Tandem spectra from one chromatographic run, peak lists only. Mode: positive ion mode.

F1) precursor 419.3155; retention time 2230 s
71.0612:9 85.1071:24 113.0580:7 127.0423:86 141.0406:8 148.9899:6 261.1268:10 275.0907:100 279.1227:7 289.0724:5 293.1600:54 307.3023:3 401.4816:3

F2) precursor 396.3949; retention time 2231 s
139.1705:7 151.0203:5 167.1418:8 257.1331:4 284.3448:11 336.3355:13 337.3002:15 350.4225:6 352.2361:6 354.3029:8 360.4102:12 364.0877:4 378.4473:100 379.3741:47

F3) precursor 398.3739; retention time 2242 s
124.0876:9 127.9817:28 128.9770:8 198.9995:26 218.0846:12 260.1115:8 273.1840:7 299.1895:100 310.1675:7 314.3138:13 340.3847:9 342.2814:16 380.3936:85 381.4472:67

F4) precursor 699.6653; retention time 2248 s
205.1085:29 362.3081:42 401.3659:46 588.4357:29 598.7436:27 614.3888:42 615.3543:35 622.5858:40 640.4909:41 653.9061:37 681.5416:83 682.2347:100 682.9741:53 683.6555:26

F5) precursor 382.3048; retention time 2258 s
103.0979:3 116.1146:4 195.7834:2 268.3253:5 269.1543:2 284.3488:100 294.2339:2 303.3522:4 347.2808:5 364.3902:57 365.2547:13

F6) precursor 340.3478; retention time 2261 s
125.1037:2 213.2317:2 284.3501:3 303.3419:3 304.3468:8 305.3455:50 323.3753:100

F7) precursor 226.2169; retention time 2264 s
81.0782:3 86.1110:12 97.0054:3 114.0673:7 137.1565:3 142.1284:6 151.1523:4 156.1314:7 166.1254:9 167.1445:12 191.1656:63 198.1496:3 208.1394:24 209.1271:100

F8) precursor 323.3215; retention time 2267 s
81.0519:4 95.0933:7 97.0873:7 109.1065:5 110.0360:4 123.0879:7 137.0048:5 149.0928:4 165.1366:6 264.2368:4 267.3287:5 287.2443:5 305.3368:100 306.3140:7

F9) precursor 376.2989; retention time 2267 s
111.0605:90 165.1902:100 188.0398:72 200.9770:66 257.2058:70 272.1357:85 358.3531:76

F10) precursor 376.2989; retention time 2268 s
165.1701:21 233.1984:25 239.2531:55 240.2551:38 253.2589:31 262.1086:34 272.1634:25 291.3168:55 293.2829:42 331.1929:46 340.8367:33 358.2136:100 359.1938:93 360.2389:21

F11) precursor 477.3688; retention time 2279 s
102.0431:15 209.1926:5 251.2527:7 323.3958:7 377.6506:9 389.2857:5 404.6798:7 417.4536:11 421.1126:9 431.5075:10 432.8001:6 459.5139:100 460.4331:43 477.3656:22

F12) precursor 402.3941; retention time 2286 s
71.0516:6 97.0921:10 111.0585:6 115.0025:100 126.9905:5 141.1600:7 155.1690:5 197.2252:8 267.9956:7 304.8177:5 312.3672:6 324.6819:7 359.2627:11 385.4317:40

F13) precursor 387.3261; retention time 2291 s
119.1208:2 145.0586:2 149.0600:5 161.1632:2 173.1212:10 201.1146:100 202.1793:5 219.1766:11 227.1734:2 298.9931:2 327.1832:6 329.2763:3 359.4106:2 370.3570:6

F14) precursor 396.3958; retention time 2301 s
268.9686:11 283.2794:11 310.9695:26 321.3828:18 323.4028:29 335.2450:17 336.3755:29 337.3676:25 340.6919:10 351.0706:19 354.2561:23 368.3826:13 378.3985:100 379.3287:61

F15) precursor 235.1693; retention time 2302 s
101.0991:2 118.0551:100 132.1283:4 139.0134:4 151.1127:8 153.0671:2 161.1675:4 177.2287:7 179.1373:15 189.1539:6 192.9694:6 217.2642:34 218.1574:4

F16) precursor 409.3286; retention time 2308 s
111.0304:5 139.1544:4 151.1460:11 309.2141:4 325.2231:7 346.2722:4 349.3235:5 350.7994:4 364.4156:5 373.4238:14 374.3907:7 391.4572:100 392.4004:12 401.1951:5

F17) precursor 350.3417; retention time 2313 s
111.1106:7 130.9532:4 154.0447:19 165.1648:14 168.1417:9 180.2093:9 240.2128:5 252.9708:16 262.1162:10 290.2574:4 308.1790:4 332.3365:100 333.3462:48 334.2504:11

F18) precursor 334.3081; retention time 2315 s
110.9432:41 113.9203:50 128.8308:36 135.0727:34 159.1780:33 203.2076:44 215.1052:65 218.1310:38 249.9890:57 259.2876:39 274.2429:55 292.1581:100 306.2990:57 317.2786:97

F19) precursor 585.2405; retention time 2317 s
211.1485:27 339.9996:19 371.3552:2 525.2765:2 527.6091:3 566.4702:6 567.6965:39 568.3400:100

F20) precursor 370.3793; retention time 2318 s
95.0852:2 106.0861:4 128.9531:3 195.0361:3 198.1843:3 277.0266:4 282.0498:2 314.3188:3 321.3231:2 324.3257:14 325.3293:33 340.3586:2 352.3574:100

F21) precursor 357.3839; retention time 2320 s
123.0757:3 136.9926:3 165.1734:3 201.0530:4 229.2884:2 231.2007:5 245.2397:5 283.2170:6 291.2545:2 297.1543:4 302.2498:5 312.3495:100 315.1941:5 340.3702:13

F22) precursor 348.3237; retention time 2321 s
96.8829:1 106.0158:1 179.9756:1 341.2463:1 348.3249:100

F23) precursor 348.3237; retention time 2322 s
86.0673:100 123.0889:47 155.1402:41 181.0585:32 216.9502:68 222.2082:50 235.2036:76 236.2919:83 250.0793:64 262.8117:72 306.1637:50 312.9638:59 330.3921:95 331.1536:90

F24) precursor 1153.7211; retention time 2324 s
267.1465:16 503.5057:29 685.3197:29 823.8392:28 845.7432:51 846.6553:100 949.2814:23 969.6472:18 1009.3758:40 1033.6531:19 1068.8907:15 1078.7542:40 1094.1525:18 1095.4692:48

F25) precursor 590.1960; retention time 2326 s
291.3479:8 442.4337:7 477.1968:8 505.1476:15 527.6069:7 530.5132:11 540.6326:7 544.5007:7 546.6959:6 554.4446:13 557.5164:9 571.6002:41 572.5687:69 573.5640:100

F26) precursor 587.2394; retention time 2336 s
211.1421:19 212.2103:6 213.1581:3 340.0355:4 341.9149:12 529.4301:4 568.7573:8 570.1407:100 570.8397:3

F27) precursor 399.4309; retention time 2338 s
111.0206:6 128.9507:20 199.0651:18 231.2130:5 255.1237:78 273.1865:17 296.1574:9 299.1268:100 300.1736:8 311.3373:10 339.2998:11 353.3434:7 381.3905:38 382.2993:7

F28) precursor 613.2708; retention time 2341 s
356.1936:25 357.1383:49 358.1894:56 539.9698:20 552.6823:27 553.4665:25 554.7643:20 555.5134:31 571.7018:21 577.5936:28 594.6403:38 595.5322:100 596.4361:78 605.4294:31

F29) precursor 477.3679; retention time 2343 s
102.0530:10 377.4468:15 389.3895:9 392.9995:11 415.4752:8 417.3530:9 419.2920:8 421.3227:10 431.5190:9 432.4365:17 441.7419:11 446.4337:6 459.4217:100 460.4449:36

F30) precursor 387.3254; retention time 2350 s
149.1246:2 173.1348:11 201.0983:100 202.1131:5 215.2418:2 219.2567:10 283.2508:3 331.1696:27 332.2132:5 351.3511:4 352.4339:10 369.3236:14 370.4184:12

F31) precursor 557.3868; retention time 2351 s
182.1387:31 371.2940:9 469.4605:10 483.4431:10 497.3470:15 499.2939:21 501.4243:17 511.5116:12 521.3704:16 527.1014:9 538.7654:15 539.5260:61 540.5154:100 549.0208:19

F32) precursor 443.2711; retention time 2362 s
255.1697:3 299.1363:3 313.0950:3 317.3139:6 331.1493:4 369.2479:4 383.3542:10 385.2252:4 387.1699:100 388.2256:9 398.3102:7 401.1726:6 425.3563:40 426.4696:10

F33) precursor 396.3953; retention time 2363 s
96.9903:6 109.1319:7 123.0099:6 298.3508:19 309.0219:8 337.3198:12 350.3943:21 353.0551:7 360.3736:13 361.4012:9 364.3694:8 378.3312:100 379.3995:48 387.8802:5

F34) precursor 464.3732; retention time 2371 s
404.2743:5 406.2440:3 417.7570:2 419.2902:100 446.3297:14 447.3281:21

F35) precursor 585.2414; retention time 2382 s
211.0942:25 340.0879:14 361.9451:14 467.4339:7 500.2426:9 509.4772:7 527.3708:19 541.0888:8 542.2734:12 546.3589:8 549.3915:8 567.5424:85 568.3322:100 577.3291:9

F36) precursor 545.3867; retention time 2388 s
148.9714:9 414.4480:12 445.5267:9 450.7587:15 460.4180:11 461.5559:22 485.5011:42 487.5111:20 498.3141:17 500.4876:49 510.4568:13 526.5445:19 527.4800:100 528.4655:30

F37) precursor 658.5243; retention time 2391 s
137.9805:2 363.3390:3 475.4658:42 476.3101:2 546.4562:100 547.3909:3 630.5769:9 641.5776:5

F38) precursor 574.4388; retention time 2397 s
313.3378:44 314.3492:30 339.3862:59 340.3617:31 461.3744:43 487.5161:52 502.9959:23 514.2134:24 516.2736:53 517.5252:25 518.4184:52 539.5272:39 556.6658:100 557.4261:51

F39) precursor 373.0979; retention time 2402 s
149.0441:3 246.9604:2 266.9989:5 267.9986:2 268.9962:17 283.2638:3 285.0096:13 286.0098:8 287.0067:50 301.0602:4 357.0676:100

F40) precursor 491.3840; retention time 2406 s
310.2341:4 375.7947:6 406.1393:4 417.4205:5 431.5167:6 433.2797:12 434.4978:8 435.4096:5 449.5016:5 455.3149:11 473.4160:100 474.2965:14 482.6728:8 485.4627:4

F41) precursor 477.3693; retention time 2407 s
392.9776:6 403.3622:9 417.3997:24 418.3134:8 419.3226:10 421.3802:17 431.3849:15 432.5052:38 435.3920:7 441.5098:8 446.4405:16 459.4715:100 460.4225:38 469.1240:18

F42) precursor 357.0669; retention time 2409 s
266.9990:8 267.9996:6 268.9962:23 270.9762:2 285.0096:20 286.0101:23 287.0067:66 341.0355:3 357.0677:100

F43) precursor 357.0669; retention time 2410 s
217.1714:7 267.0765:18 268.0871:28 269.0468:100 270.0257:7 285.1470:13 286.0683:9 287.1276:50 311.2042:7 313.3647:9 338.3860:14 339.3102:21 340.1442:13 341.2090:8

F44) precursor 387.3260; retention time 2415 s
149.1423:2 173.1143:10 201.1378:100 202.0970:5 203.1116:2 217.2435:4 219.1412:8 243.1777:3 303.3520:2 369.3925:16 370.3711:3 377.7415:2

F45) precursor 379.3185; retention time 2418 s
123.1346:7 137.0577:9 151.1944:7 165.1266:9 221.2460:6 239.1991:9 253.3021:9 267.2876:7 319.1825:10 333.3878:12 343.4260:12 361.3535:100 362.2746:9 370.8611:14

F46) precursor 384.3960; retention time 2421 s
118.9994:12 271.2652:12 272.1823:16 286.3194:12 296.2861:20 300.1851:16 310.2492:100 323.3212:72 324.3771:17 328.3476:14 342.2599:17 356.3573:18 366.2782:84 367.2201:95

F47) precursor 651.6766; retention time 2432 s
91.0569:6 109.1468:5 164.9216:6 184.0737:36 264.3007:5 275.8610:5 326.3414:100 343.4234:5 363.1674:8 413.8417:5 487.0277:5 572.0135:6 596.8606:6 622.3441:7

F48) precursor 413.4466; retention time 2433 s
171.0054:10 189.0159:19 301.1410:100 302.1442:11

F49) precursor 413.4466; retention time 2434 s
125.0878:8 129.0862:6 269.2436:14 273.2497:5 301.0948:100 302.1157:22 310.3636:8 311.3548:7 339.3401:6 353.3754:13 367.3836:8 395.3303:73 396.4622:18 405.4248:9

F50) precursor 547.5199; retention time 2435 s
210.1658:100 227.1767:32 512.5606:2 529.5646:7 530.6138:61 531.5383:4

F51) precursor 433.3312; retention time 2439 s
83.0825:6 85.0721:61 99.0260:16 127.0205:100 141.0634:90 148.9261:11 166.9832:8 275.0641:93 289.0321:80 293.1535:88 307.1672:56 320.9393:7 415.4801:8 416.3272:5

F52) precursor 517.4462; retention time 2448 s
363.3449:16 405.3656:100 406.3846:3 445.5157:5 461.2805:7 499.5967:3 502.5346:13

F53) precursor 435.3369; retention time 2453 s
85.1186:29 127.1455:38 128.1521:20 141.1761:55 142.1699:31 276.2451:18 277.2266:37 290.2767:26 291.2282:21 295.3073:23 309.3105:40 323.0391:38 375.3167:16 417.5134:100

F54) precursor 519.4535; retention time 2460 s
363.4072:6 364.3769:9 365.3911:10 405.4471:8 406.3925:52 407.4794:100 435.4443:3 447.5193:10 459.4809:3 461.4914:5 463.4418:3 501.5329:26 502.4602:4 504.5463:14

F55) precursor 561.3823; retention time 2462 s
403.7519:8 449.4123:14 457.2566:19 501.3388:12 503.4286:24 505.3745:14 516.4911:10 517.9872:11 519.3306:14 525.3356:14 529.5132:12 543.5100:100 544.4099:22 553.9595:9

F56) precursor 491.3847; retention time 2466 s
179.0442:7 255.2981:6 392.3835:8 393.4703:9 429.4890:5 433.5168:37 445.4861:8 446.3110:5 461.4837:4 463.5506:8 473.5660:100 474.4904:20 475.4427:5 483.4575:14

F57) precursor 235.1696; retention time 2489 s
95.0984:3 118.0677:100 150.0553:3 179.1005:21 193.2249:18 217.2170:38

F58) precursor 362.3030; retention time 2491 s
132.0871:17 133.1295:13 158.0702:9 189.0882:8 199.1773:11 252.2357:15 278.1425:14 281.1022:16 286.9646:10 288.2589:18 316.3563:12 327.2290:13 344.3631:100 345.1901:45

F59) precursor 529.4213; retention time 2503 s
344.2568:20 403.1982:14 417.2687:13 429.8282:17 433.3162:16 441.4353:14 453.4671:29 469.4080:23 471.4524:60 483.4116:26 494.5601:21 511.5702:100 512.5455:39 520.5356:14

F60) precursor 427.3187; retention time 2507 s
111.0292:9 129.0177:30 185.1319:23 217.1478:39 269.2086:100 287.3402:26 307.3810:89 315.2800:23 367.2053:10 371.4322:13 391.4654:8 408.7351:12 409.4860:60 410.5063:24

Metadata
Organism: Homo sapiens
MS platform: LTQ Orbitrap Velos
Method: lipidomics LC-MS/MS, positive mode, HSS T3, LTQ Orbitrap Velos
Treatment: mock infection (no virus)
Time: 12 h
Material: primary lung fibroblasts
Study: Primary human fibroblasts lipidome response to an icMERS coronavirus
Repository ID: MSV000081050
